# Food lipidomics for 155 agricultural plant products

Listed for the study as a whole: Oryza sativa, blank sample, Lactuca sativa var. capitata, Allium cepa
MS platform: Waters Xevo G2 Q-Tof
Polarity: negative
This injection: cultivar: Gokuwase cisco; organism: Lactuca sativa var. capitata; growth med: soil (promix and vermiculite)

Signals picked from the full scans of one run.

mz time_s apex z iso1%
142.8836 398 3.0e2 - -
120.0558 398 2.0e2 - -
757.6572 398 3.8e2 - -
765.6265 398 3.6e2 - -
128.0351 398 2.6e2 - -
134.0378 398 1.9e2 - -
904.6812 398 1.7e2 - -
877.6542 398 4.3e2 - -
953.5107 398 4.2e2 - -
148.0530 398 2.0e2 - -
834.6535 398 1.7e2 - -
534.4987 399 6.4e2 - -
1441.8948 399 2.8e2 - -
698.4823 399 1.9e2 - -
802.5723 399 1.9e2 - -
939.5383 399 4.2e2 - -
915.6973 399 3.8e2 - -
106.0367 399 2.2e2 - -
889.6849 399 6.0e2 - -
670.4472 399 3.0e2 - -
615.5289 399 2.4e2 - -
904.6655 399 1.7e2 - -
800.6860 400 2.7e2 - -
187.9462 400 2.5e2 - -
879.6714 400 2.2e2 - -
1058.7994 400 1.9e2 - -
843.5802 400 1.6e2 - -
871.6220 400 3.6e2 - -
774.6664 400 3.2e2 - -
913.7446 400 1.8e2 - -
1085.7856 400 3.4e2 - -
485.2866 400 2.4e2 - -
561.5258 400 2.3e2 - -
784.7140 400 1.5e2 - -
534.4929 400 6.0e2 - -
802.5602 400 2.4e2 - -
1009.7955 401 4.1e2 - -
142.8821 401 2.3e2 - -
106.0432 401 2.1e2 - -
543.5306 401 3.2e2 - -
